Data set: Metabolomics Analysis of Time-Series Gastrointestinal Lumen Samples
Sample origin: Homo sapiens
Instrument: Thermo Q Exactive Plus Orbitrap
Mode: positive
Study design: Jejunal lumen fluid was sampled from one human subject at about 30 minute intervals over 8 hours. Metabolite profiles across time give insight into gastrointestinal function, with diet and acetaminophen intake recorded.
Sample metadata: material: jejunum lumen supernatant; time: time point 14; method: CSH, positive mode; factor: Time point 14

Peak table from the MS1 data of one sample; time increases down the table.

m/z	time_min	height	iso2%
1296.037	10.63	1.5e5	-
973.749	10.63	1.4e5	-
960.889	10.63	1.3e5	-
210.059	10.64	1.5e5	-
196.181	10.66	1.7e5	-
214.958	10.69	1.7e5	-
842.762	10.70	1.5e5	-
214.068	10.70	2.8e5	-
800.716	10.70	1.2e5	-
773.688	10.71	1.2e5	-
777.640	10.72	3.2e5	-
726.627	10.72	1.3e5	-
415.274	10.73	3.5e5	-
692.838	10.73	2.1e5	-
422.884	10.73	1.7e5	-
217.106	10.73	2.8e5	-
354.896	10.73	1.5e5	-
198.197	10.73	1.4e5	-
369.352	10.73	1.4e5	-
215.106	10.73	1.3e5	-
213.232	10.73	1.2e5	-
793.614	10.73	1.2e5	-
218.921	10.74	2.4e5	-
778.643	10.74	2.2e5	-
410.858	10.74	1.7e5	-
725.624	10.75	2.2e5	-
180.160	10.75	1.3e5	-
196.159	10.76	1.5e5	-
237.077	10.77	1.7e5	-
352.247	10.77	1.5e5	-
320.257	10.78	5.7e5	-
803.546	10.78	3.0e5	16
252.047	10.78	2.3e5	-
304.262	10.78	2.1e5	-
478.846	10.78	1.8e5	-
909.733	10.78	1.5e5	-
893.761	10.78	4.1e5	25
258.151	10.78	1.9e5	-
888.806	10.79	2.3e5	-
173.079	10.79	1.8e5	-
214.030	10.80	6.4e5	-
336.252	10.80	2.9e5	-
214.061	10.81	1.3e5	-
666.838	10.81	1.3e5	-
214.036	10.82	6.1e5	-
142.004	10.82	4.4e5	-
164.137	10.82	1.3e5	-
225.210	10.83	4.8e5	-
378.300	10.83	1.2e5	-
291.244	10.84	1.6e5	-
546.833	10.84	1.6e5	-
214.144	10.84	4.1e5	-
334.237	10.84	1.6e5	-
214.065	10.85	1.7e5	-
198.197	10.85	1.4e5	-
488.874	10.86	4.4e5	-
220.052	10.86	1.9e5	-
825.776	10.86	1.4e5	-
829.729	10.87	3.1e5	-
824.774	10.87	1.6e5	-
196.120	10.87	1.2e5	-
196.160	10.87	1.5e5	-
602.862	10.87	1.3e5	-
699.608	10.89	6.9e5	-
715.581	10.89	2.0e5	-
196.181	10.90	1.6e5	-
534.874	10.90	1.4e5	-
802.814	10.90	1.2e5	-
214.148	10.91	8.0e5	-
700.611	10.91	3.1e5	-
855.745	10.93	3.6e5	-
200.193	10.93	2.0e5	-
920.866	10.93	1.6e5	-
399.396	10.93	1.4e5	-
713.623	10.93	1.3e5	-
897.734	10.93	3.3e5	-
934.879	10.93	1.5e5	-
159.027	10.93	1.5e5	-
281.268	10.94	1.5e5	-
341.318	10.95	1.6e5	-
960.899	10.96	8.8e5	29
850.789	10.96	7.6e5	24
879.817	10.96	3.2e5	-
409.384	10.96	2.8e5	-
158.191	10.96	1.9e5	-
395.369	10.96	1.6e5	-
196.159	10.96	1.6e5	-
158.035	10.96	1.4e5	-
945.871	10.96	1.3e5	-
916.836	10.97	1.9e5	-
976.768	10.97	1.7e5	-
603.537	10.98	2.3e5	-
218.085	10.98	1.9e5	-
958.884	10.99	8.0e5	-
929.833	10.99	6.8e5	-
214.075	10.99	5.9e5	-
225.701	10.99	3.1e5	-
196.181	10.99	1.7e5	-
225.708	10.99	1.7e5	-
943.848	10.99	1.4e5	-
